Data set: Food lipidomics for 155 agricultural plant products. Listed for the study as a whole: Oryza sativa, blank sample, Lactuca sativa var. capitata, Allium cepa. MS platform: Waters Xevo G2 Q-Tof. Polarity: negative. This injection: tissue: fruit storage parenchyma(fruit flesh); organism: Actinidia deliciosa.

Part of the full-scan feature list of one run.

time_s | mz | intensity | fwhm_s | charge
830 | 107.022 | 1.9e2 | 2 | -
830 | 142.881 | 1.6e2 | 2 | -
831 | 132.867 | 4.4e2 | 3 | -
831 | 180.925 | 2.5e2 | 1 | -
831 | 206.973 | 1.8e2 | 2 | -
831 | 279.908 | 2.0e2 | 2 | -
831 | 155.953 | 3.6e2 | 2 | -
831 | 132.872 | 2.1e2 | 3 | -
832 | 109.042 | 4.6e2 | 2 | -
832 | 178.983 | 2.2e2 | 3 | -
832 | 276.746 | 9.6e1 | 2 | -
833 | 147.936 | 1.3e2 | 2 | -
833 | 235.919 | 1.2e2 | 2 | -
833 | 173.011 | 2.5e2 | 3 | -
833 | 199.940 | 2.5e2 | 2 | -
833 | 489.885 | 1.3e2 | 5 | -
834 | 100.934 | 2.1e2 | 3 | -
834 | 435.960 | 1.6e2 | 3 | -
834 | 107.026 | 1.2e2 | 1 | -
834 | 322.712 | 3.3e2 | 3 | -
834 | 123.054 | 1.8e2 | 2 | -
835 | 142.886 | 2.1e2 | 2 | -
835 | 320.713 | 4.1e2 | 5 | -
835 | 192.023 | 3.2e2 | 1 | -
835 | 144.881 | 2.2e2 | 7 | -
835 | 155.955 | 2.3e2 | 3 | -
835 | 136.863 | 1.8e2 | 3 | -
836 | 133.041 | 2.8e2 | 3 | -
836 | 147.937 | 2.0e2 | 2 | -
836 | 134.866 | 4.3e2 | 4 | -
836 | 137.007 | 1.3e2 | 1 | -
836 | 132.869 | 2.3e2 | 2 | -
836 | 173.006 | 1.7e2 | 3 | -
837 | 182.839 | 2.4e2 | 2 | -
837 | 132.864 | 2.3e2 | 3 | -
837 | 106.043 | 2.1e2 | 2 | -
838 | 200.950 | 1.8e2 | 3 | -
838 | 279.910 | 1.5e2 | 2 | -
838 | 447.963 | 1.6e2 | 2 | -
839 | 192.024 | 2.4e2 | 1 | -
839 | 107.023 | 2.0e2 | 3 | -
839 | 155.948 | 2.1e2 | 4 | -
839 | 199.944 | 3.0e2 | 3 | -
839 | 324.717 | 2.1e2 | 4 | -
839 | 318.722 | 1.2e2 | 2 | -
839 | 199.933 | 1.2e2 | 2 | -
839 | 132.867 | 2.1e2 | 1 | -
839 | 142.882 | 2.0e2 | 3 | -
839 | 119.022 | 1.0e2 | 2 | -
840 | 109.042 | 3.9e2 | 1 | -
840 | 137.010 | 3.3e2 | 2 | -
840 | 276.742 | 1.5e2 | 1 | -
840 | 182.922 | 2.6e2 | 2 | -
840 | 133.016 | 1.2e2 | 2 | -
840 | 281.909 | 2.0e2 | 3 | -
841 | 129.018 | 1.8e2 | 3 | -
841 | 106.041 | 2.0e2 | 3 | -
841 | 488.876 | 2.3e2 | 2 | -
842 | 173.009 | 2.9e2 | 4 | -
842 | 121.043 | 1.5e2 | 4 | -
842 | 100.932 | 1.1e2 | 2 | -
842 | 182.923 | 2.7e2 | 1 | -
842 | 322.715 | 3.6e2 | 7 | -
842 | 199.944 | 3.4e2 | 1 | -
843 | 221.842 | 2.6e2 | 2 | -
843 | 107.026 | 1.8e2 | 2 | -
843 | 511.850 | 1.5e2 | 2 | -
843 | 489.881 | 1.1e2 | 2 | -
843 | 320.722 | 2.6e2 | 2 | -
843 | 199.939 | 2.5e2 | 2 | -
844 | 132.868 | 2.4e2 | 4 | -
844 | 150.067 | 1.6e2 | 1 | -
844 | 320.717 | 3.1e2 | 4 | -
844 | 100.936 | 2.0e2 | 3 | -
844 | 174.955 | 1.2e2 | 2 | -
845 | 219.845 | 2.5e2 | 3 | -
845 | 199.942 | 1.4e2 | 2 | -
846 | 132.870 | 3.0e2 | 2 | -
846 | 324.715 | 1.9e2 | 1 | -
846 | 106.042 | 1.4e2 | 3 | -
846 | 112.013 | 1.1e2 | 4 | -
847 | 130.042 | 1.0e2 | 2 | -
848 | 320.721 | 4.9e2 | 2 | -
848 | 132.866 | 1.5e2 | 2 | -
848 | 129.019 | 1.2e2 | 4 | -
848 | 115.004 | 1.1e2 | 2 | -
848 | 123.057 | 1.9e2 | 4 | -
848 | 192.024 | 2.8e2 | 2 | -
848 | 134.037 | 2.2e2 | 3 | -
849 | 155.954 | 3.9e2 | 2 | -
849 | 199.943 | 2.8e2 | 2 | -
849 | 134.866 | 2.6e2 | 4 | -
849 | 221.842 | 2.0e2 | 1 | -
849 | 148.052 | 2.7e2 | 2 | -
849 | 187.936 | 1.1e2 | 2 | -
850 | 320.715 | 2.6e2 | 2 | -
850 | 147.937 | 2.1e2 | 2 | -
850 | 169.878 | 1.3e2 | 2 | -
850 | 235.920 | 1.1e2 | 3 | -
850 | 137.011 | 2.6e2 | 2 | -
